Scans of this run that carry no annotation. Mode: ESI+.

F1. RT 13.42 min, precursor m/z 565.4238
[173.0931,32.3]
[191.1070,7.4]
[191.1794,7.8]
[258.1568,17.2]
[264.2594,8.5]
[282.2780,13.8]
[310.3102,25.7]
[330.2516,18.0]
[331.2587,7.3]
[529.5114,12.2]
[562.3400,9.8]
[562.4817,8.1]
[563.4116,13.6]
[565.4200,100.0]

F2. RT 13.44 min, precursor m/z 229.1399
[118.9702,5.5]
[134.9632,7.0]
[163.9634,8.8]
[184.8899,5.5]
[186.9798,9.4]
[188.1900,7.0]
[199.1112,10.4]
[211.1237,7.9]
[213.1085,5.2]
[229.1391,100.0]

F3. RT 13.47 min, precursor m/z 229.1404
[101.9650,7.6]
[104.9385,6.9]
[119.9709,7.9]
[120.9758,7.6]
[137.0531,5.3]
[145.9587,7.6]
[149.0924,5.7]
[186.9692,8.5]
[187.0721,4.1]
[229.1418,100.0]

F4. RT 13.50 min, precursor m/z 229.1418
[119.9561,9.1]
[162.9950,9.7]
[165.9629,8.5]
[181.9745,4.5]
[186.9798,13.9]
[187.0638,5.7]
[213.0760,5.1]
[229.1435,100.0]

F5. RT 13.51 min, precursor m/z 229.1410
[85.0422,8.3]
[101.0437,8.0]
[142.9832,9.2]
[145.9585,6.4]
[146.9558,7.6]
[148.0859,6.4]
[154.0516,8.3]
[155.9883,6.1]
[163.9652,10.4]
[168.1787,8.9]
[170.8089,10.1]
[183.0570,5.2]
[184.8918,5.8]
[229.1419,100.0]

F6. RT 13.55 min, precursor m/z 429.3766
[99.0845,4.9]
[111.1389,4.9]
[159.1105,5.2]
[163.1115,10.5]
[165.0909,82.9]
[177.0921,9.5]
[191.1046,8.8]
[205.1215,8.0]
[217.1714,5.1]
[221.9534,5.2]
[294.2550,5.6]
[331.2597,8.2]
[427.3005,20.3]
[429.3730,100.0]

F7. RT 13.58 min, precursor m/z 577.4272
[111.1206,2.1]
[129.0919,2.0]
[133.0874,2.4]
[142.9375,4.8]
[164.9223,3.4]
[295.1455,2.0]
[369.3503,2.7]
[452.3567,3.8]
[559.4120,4.9]
[561.4095,2.0]
[574.4579,2.1]
[575.4178,4.4]
[575.5142,2.4]
[577.4236,100.0]

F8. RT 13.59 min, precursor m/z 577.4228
[164.9202,4.0]
[178.1585,1.9]
[203.0371,2.2]
[250.2500,1.7]
[253.2579,1.9]
[445.3631,2.4]
[452.3098,1.8]
[452.3727,3.4]
[453.3632,2.5]
[514.4449,1.9]
[534.3600,3.1]
[559.4099,1.8]
[574.5070,2.4]
[577.4227,100.0]

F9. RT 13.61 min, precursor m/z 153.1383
[110.0719,4.4]
[111.0819,3.7]
[136.0857,6.1]
[153.1367,100.0]

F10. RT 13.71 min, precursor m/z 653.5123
[233.1605,3.4]
[275.1606,5.7]
[276.1761,1.6]
[330.2486,6.2]
[344.2334,3.9]
[345.2387,4.2]
[346.2531,4.9]
[348.2633,3.4]
[551.3181,1.8]
[628.7689,4.6]
[649.7822,3.7]
[650.5788,2.4]
[651.4949,31.6]
[653.5110,100.0]

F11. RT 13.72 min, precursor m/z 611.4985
[178.1564,2.7]
[201.1579,2.5]
[263.1612,9.6]
[264.1634,2.9]
[566.5527,3.2]
[573.5262,5.1]
[590.5280,3.6]
[608.4723,8.1]
[608.5625,4.9]
[608.7310,2.8]
[609.3486,2.9]
[609.4307,5.2]
[609.4879,56.4]
[611.4984,100.0]

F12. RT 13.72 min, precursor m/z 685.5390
[282.2727,3.7]
[305.2502,2.8]
[330.9872,4.0]
[378.2637,2.9]
[516.1638,2.8]
[534.6468,2.9]
[583.4745,3.8]
[631.4730,5.1]
[664.6229,2.9]
[682.4250,3.4]
[683.4415,3.3]
[683.5211,30.5]
[683.5947,3.2]
[685.5383,100.0]

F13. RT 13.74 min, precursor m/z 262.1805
[90.9765,9.0]
[159.1136,9.0]
[202.0636,9.0]
[206.1151,5.6]
[221.1485,7.7]
[223.2262,9.0]
[262.1783,100.0]

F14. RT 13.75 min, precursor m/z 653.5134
[123.0462,3.1]
[164.9201,2.0]
[181.9268,1.9]
[277.1833,2.4]
[307.2619,4.6]
[308.2634,1.9]
[344.2400,3.0]
[345.2366,2.0]
[346.2497,10.2]
[348.2648,3.5]
[590.4648,2.6]
[650.5651,2.2]
[651.4985,28.5]
[653.5107,100.0]

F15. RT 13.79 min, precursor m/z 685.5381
[101.0727,8.6]
[224.0381,2.2]
[263.1644,8.7]
[423.1789,2.9]
[445.3587,3.9]
[545.4232,2.2]
[629.7490,2.1]
[631.4675,6.2]
[668.9087,2.1]
[683.4106,2.6]
[683.4623,2.4]
[683.5256,12.5]
[683.6150,3.1]
[685.5413,100.0]

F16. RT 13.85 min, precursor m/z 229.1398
[130.0848,9.5]
[141.9863,8.4]
[145.9578,19.0]
[146.9553,5.5]
[162.9991,7.2]
[163.9621,7.2]
[186.9816,11.2]
[190.0977,7.5]
[195.9216,9.5]
[211.1243,6.6]
[229.1399,100.0]

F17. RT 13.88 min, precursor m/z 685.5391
[330.8768,2.5]
[413.4015,3.4]
[445.3663,3.3]
[545.8631,2.5]
[560.5103,3.4]
[561.4995,3.0]
[631.4620,2.8]
[651.5054,2.6]
[666.5763,3.0]
[682.4323,2.6]
[682.4808,2.7]
[682.5512,3.7]
[683.5273,6.0]
[685.5383,100.0]

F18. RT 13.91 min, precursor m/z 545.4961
[83.0876,21.9]
[120.0893,25.7]
[219.1741,22.9]
[261.2206,22.4]
[263.2008,19.0]
[264.2698,21.4]
[330.2451,24.8]
[347.2932,25.7]
[509.4680,27.6]
[527.4830,100.0]
[528.4877,31.0]
[542.4584,30.5]
[543.4691,24.8]
[545.4911,38.1]

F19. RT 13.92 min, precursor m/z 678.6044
[109.1007,13.9]
[299.2475,13.3]
[307.2625,33.3]
[308.2735,12.3]
[345.9026,13.3]
[613.5261,12.3]
[616.5538,14.2]
[643.4150,14.9]
[656.7794,14.6]
[675.3730,19.7]
[675.5510,71.8]
[676.5761,100.0]
[676.9504,13.6]
[678.6069,71.2]

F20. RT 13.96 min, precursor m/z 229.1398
[119.9772,8.5]
[142.9864,6.0]
[143.9627,7.3]
[148.0846,5.7]
[162.9996,4.5]
[163.9692,6.2]
[181.9810,6.8]
[183.1161,8.3]
[184.8861,6.0]
[186.1139,7.8]
[212.1313,6.0]
[229.1436,100.0]

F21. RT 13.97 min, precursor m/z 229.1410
[91.9814,5.3]
[119.9783,8.6]
[129.9725,4.2]
[145.9515,15.7]
[147.0790,5.5]
[160.0832,5.3]
[163.9622,7.3]
[184.8920,7.1]
[185.0616,9.1]
[187.0825,6.9]
[188.9758,5.8]
[189.1151,4.6]
[199.9853,3.5]
[229.1426,100.0]

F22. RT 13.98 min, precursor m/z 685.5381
[165.1130,2.3]
[376.2404,3.6]
[383.2596,2.1]
[542.4680,2.5]
[611.5684,2.3]
[631.4669,2.6]
[653.5087,2.4]
[681.5649,2.3]
[681.7044,2.3]
[682.3714,2.2]
[682.4608,7.4]
[682.5471,12.6]
[683.5232,14.3]
[685.5406,100.0]

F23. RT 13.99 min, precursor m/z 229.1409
[80.9489,4.7]
[119.9664,5.8]
[120.9769,5.6]
[149.0723,5.4]
[165.9650,3.6]
[184.8938,18.2]
[186.9803,13.0]
[189.0986,5.2]
[200.9710,4.0]
[229.1402,100.0]

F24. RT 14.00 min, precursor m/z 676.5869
[307.2598,6.6]
[308.2639,7.2]
[599.5692,5.0]
[607.4741,4.9]
[611.4941,7.3]
[614.5168,5.6]
[615.5433,6.9]
[616.5472,7.4]
[631.5363,14.4]
[673.1088,6.2]
[673.5463,27.5]
[674.4475,6.2]
[674.5306,14.6]
[676.5911,100.0]

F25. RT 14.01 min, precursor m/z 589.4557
[93.0702,1.9]
[163.1073,2.0]
[175.1509,2.2]
[217.1404,2.4]
[334.1053,1.9]
[377.3323,2.1]
[503.4055,2.1]
[546.5124,2.3]
[559.5587,3.5]
[570.4858,2.7]
[586.5129,10.9]
[587.4139,4.5]
[587.5060,56.3]
[589.4578,100.0]

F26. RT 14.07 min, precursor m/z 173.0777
[113.0729,8.7]
[130.0594,12.5]
[151.9384,11.2]
[173.0816,100.0]

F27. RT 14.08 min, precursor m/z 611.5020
[157.0999,3.4]
[185.1291,4.0]
[203.1031,3.4]
[256.2628,4.6]
[261.1361,4.0]
[545.5048,3.8]
[565.5662,3.5]
[590.5237,4.1]
[608.4899,8.2]
[608.5388,4.2]
[609.3326,8.8]
[609.4816,46.2]
[609.5583,4.8]
[611.5009,100.0]

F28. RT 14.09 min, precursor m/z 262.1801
[90.9760,17.2]
[135.1185,11.3]
[150.0913,13.9]
[172.9907,25.2]
[194.0099,18.6]
[204.1394,7.3]
[220.1714,31.1]
[237.0617,13.9]
[237.9999,11.3]
[238.8681,13.3]
[249.0063,11.3]
[262.1771,100.0]

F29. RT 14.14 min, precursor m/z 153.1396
[96.0827,4.5]
[125.0753,3.9]
[139.0324,9.3]
[153.1409,100.0]

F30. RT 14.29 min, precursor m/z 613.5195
[111.0861,9.2]
[171.1162,8.3]
[270.9791,8.1]
[300.2992,9.0]
[312.2852,8.8]
[326.3027,9.9]
[565.5629,9.7]
[592.5823,18.9]
[593.5889,9.2]
[610.5830,23.8]
[611.5059,97.7]
[611.5770,14.8]
[611.8989,9.2]
[613.5234,100.0]

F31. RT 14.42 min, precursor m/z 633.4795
[131.0081,9.1]
[187.1516,5.3]
[227.1046,5.9]
[241.1207,5.6]
[324.2107,6.4]
[525.4654,5.6]
[565.4514,17.2]
[566.4514,9.8]
[589.5263,7.9]
[615.4677,5.0]
[629.5189,5.8]
[630.5153,7.0]
[631.5258,32.2]
[633.4810,100.0]

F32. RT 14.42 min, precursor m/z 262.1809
[130.0741,8.1]
[159.1203,9.3]
[164.1105,5.6]
[184.8855,8.1]
[189.0812,5.6]
[190.9684,4.0]
[194.1277,8.1]
[260.2918,7.7]
[262.1819,100.0]

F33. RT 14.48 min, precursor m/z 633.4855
[109.1015,3.2]
[201.1514,3.2]
[213.0860,2.9]
[267.1339,5.1]
[324.1467,3.0]
[324.1996,8.8]
[326.2159,3.0]
[451.4059,2.8]
[565.4648,7.3]
[567.4683,3.2]
[630.5210,4.8]
[631.4592,7.1]
[631.5251,11.1]
[633.4834,100.0]

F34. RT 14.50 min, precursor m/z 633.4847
[101.0722,3.4]
[158.9662,2.6]
[185.9849,2.8]
[241.1176,6.2]
[267.1341,9.4]
[324.2094,13.0]
[325.2104,3.0]
[387.3725,3.1]
[573.5322,2.7]
[630.5491,3.4]
[631.4177,4.8]
[631.4510,3.2]
[631.5325,12.0]
[633.4845,100.0]

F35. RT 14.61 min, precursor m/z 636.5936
[119.0877,8.8]
[158.9638,28.5]
[226.9510,60.4]
[241.1807,19.2]
[265.2534,16.8]
[362.9293,15.4]
[430.9151,20.1]
[491.4450,16.9]
[565.4594,14.1]
[573.5340,10.6]
[591.5383,11.2]
[633.4877,100.0]
[634.4893,45.8]
[636.5934,45.8]

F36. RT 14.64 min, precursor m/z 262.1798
[128.9592,3.8]
[144.9815,3.6]
[164.1075,7.4]
[181.0003,7.7]
[193.1201,4.1]
[202.0946,3.3]
[205.7831,5.2]
[206.0202,3.6]
[207.1237,3.8]
[217.1621,3.9]
[219.1243,5.1]
[219.1461,3.8]
[220.1552,5.6]
[262.1818,100.0]

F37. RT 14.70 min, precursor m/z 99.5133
[79.0016,14.0]
[85.0098,8.1]
[88.0065,42.0]
[89.0048,19.6]
[92.9491,5.3]
[96.9901,6.9]
[97.0108,100.0]
[98.0082,27.0]

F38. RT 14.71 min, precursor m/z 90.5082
[78.0018,9.5]
[78.9830,10.3]
[79.0026,38.5]
[87.0063,15.2]
[88.0070,100.0]

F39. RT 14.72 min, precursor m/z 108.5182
[77.9869,8.2]
[77.9991,16.8]
[79.9854,7.4]
[82.9978,9.9]
[86.0079,16.8]
[87.0046,80.2]
[89.0087,7.4]
[91.9020,5.8]
[95.9943,9.1]
[96.0091,19.2]
[98.0149,100.0]
[98.9500,7.7]
[106.0143,13.5]

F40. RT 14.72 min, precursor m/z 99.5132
[79.0001,14.6]
[87.0047,13.2]
[88.0056,70.2]
[89.0033,6.3]
[89.1208,3.4]
[90.9508,3.2]
[91.9938,3.1]
[96.0109,12.0]
[97.0107,100.0]
[97.9872,3.4]
[98.0085,13.7]

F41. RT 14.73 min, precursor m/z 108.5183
[78.0001,9.4]
[86.0100,11.9]
[87.0054,100.0]
[88.0034,15.0]
[96.0103,54.8]
[97.0068,3.8]
[98.0144,13.9]
[98.9495,6.8]
[99.9489,5.8]
[100.0124,9.2]
[101.0228,3.2]

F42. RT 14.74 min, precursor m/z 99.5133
[79.0006,31.5]
[81.0635,4.5]
[82.9986,3.1]
[84.0007,3.4]
[87.0061,64.1]
[88.0050,54.2]
[89.0029,18.6]
[90.9484,6.4]
[92.9471,5.9]
[93.0040,3.5]
[96.0100,34.6]
[97.0110,100.0]
[98.0076,37.6]

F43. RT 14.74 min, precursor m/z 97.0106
[79.0011,27.0]
[86.0083,52.0]
[87.0066,100.0]
[94.0121,34.0]
[95.0162,56.0]
[97.0118,69.0]

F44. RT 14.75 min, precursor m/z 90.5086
[78.0001,6.6]
[78.9999,3.6]
[87.0050,100.0]
[88.0053,35.1]
[89.0010,3.6]

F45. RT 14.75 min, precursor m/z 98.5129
[77.9980,4.8]
[79.0010,6.2]
[79.9015,4.4]
[86.0095,4.8]
[87.0055,100.0]
[88.0055,18.1]
[90.9476,7.8]
[96.0104,50.4]
[97.0103,51.8]

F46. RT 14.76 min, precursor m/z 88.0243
[77.0027,23.6]
[78.0005,32.1]
[86.0082,100.0]

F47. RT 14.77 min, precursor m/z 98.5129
[78.0012,11.5]
[86.0075,9.3]
[86.9681,3.0]
[87.0055,100.0]
[88.0034,3.9]
[90.9482,5.9]
[95.0123,10.4]
[96.0101,75.7]
[97.0099,25.0]

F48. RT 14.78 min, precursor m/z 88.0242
[77.9997,63.8]
[78.9978,23.2]
[82.9794,25.4]
[84.0151,23.2]
[85.9422,13.8]
[86.0077,100.0]

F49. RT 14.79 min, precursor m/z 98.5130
[75.9374,3.2]
[78.0022,9.5]
[79.0025,3.7]
[86.0066,5.9]
[87.0054,100.0]
[87.9736,3.5]
[88.0074,7.3]
[90.9468,6.6]
[92.0000,6.0]
[95.0125,8.2]
[95.9848,3.1]
[96.0106,81.1]
[97.0102,10.5]

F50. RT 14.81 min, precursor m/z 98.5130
[78.0014,12.4]
[82.9973,7.5]
[83.0580,4.1]
[86.0073,4.6]
[87.0050,100.0]
[87.0653,3.1]
[88.0047,8.8]
[90.9483,8.4]
[95.0126,13.3]
[96.0099,87.2]
[97.0113,17.6]

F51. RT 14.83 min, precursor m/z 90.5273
[78.0009,11.6]
[87.0054,100.0]
[88.0050,4.5]

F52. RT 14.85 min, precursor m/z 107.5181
[77.0045,10.5]
[84.0166,23.1]
[86.0073,37.6]
[87.0033,10.1]
[88.0270,14.2]
[88.9529,8.5]
[90.9467,11.3]
[93.0210,53.9]
[94.0130,12.5]
[95.0132,100.0]
[96.0102,29.6]
[97.9514,19.4]
[99.9420,8.1]
[103.0098,12.1]

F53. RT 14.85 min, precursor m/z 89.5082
[78.0001,13.1]
[86.0073,9.7]
[87.0054,100.0]

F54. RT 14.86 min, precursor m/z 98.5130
[77.9997,14.8]
[86.0077,7.7]
[87.0052,100.0]
[90.9473,3.9]
[95.0126,4.0]
[96.0101,53.6]
[97.0087,7.6]

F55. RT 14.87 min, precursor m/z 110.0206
[77.9999,13.7]
[82.9979,3.3]
[86.0081,5.7]
[87.0052,100.0]
[88.0056,3.5]
[96.0100,52.8]
[98.0149,4.1]
[99.0139,33.7]
[99.9498,4.9]
[105.0152,5.2]

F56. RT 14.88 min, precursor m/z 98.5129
[77.9998,14.7]
[86.0077,4.7]
[87.0051,100.0]
[88.0061,4.6]
[90.9486,7.7]
[95.0115,4.4]
[96.0103,58.2]
[97.0114,5.2]

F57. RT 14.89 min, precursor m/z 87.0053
[75.0099,97.3]
[77.0022,78.4]
[81.9991,72.9]
[87.0055,100.0]

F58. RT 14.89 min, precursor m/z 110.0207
[78.0003,12.9]
[82.9970,3.1]
[86.0080,9.1]
[87.0055,100.0]
[96.0105,49.5]
[98.0155,5.5]
[99.0140,27.8]
[99.9494,4.4]
[105.0150,5.2]

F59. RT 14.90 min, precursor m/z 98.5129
[78.0009,7.2]
[82.9972,5.9]
[86.0077,11.5]
[87.0055,100.0]
[90.9496,3.2]
[95.0112,3.1]
[96.0101,43.1]

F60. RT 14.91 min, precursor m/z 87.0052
[75.0125,44.4]
[84.0156,50.0]
[87.0044,100.0]

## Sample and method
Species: Mus musculus
Acquired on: maXis
Sample: material: feces; antibiotics: none; health: NASH, obesity, no IgA; time: 6 months; extract: ethanol-water (9:1); strain: C57Bl/6; genotype: Iga knockout; treatment: high-fat diet; method: reverse phase C18, ESI positive, maXis Impact HD
Project: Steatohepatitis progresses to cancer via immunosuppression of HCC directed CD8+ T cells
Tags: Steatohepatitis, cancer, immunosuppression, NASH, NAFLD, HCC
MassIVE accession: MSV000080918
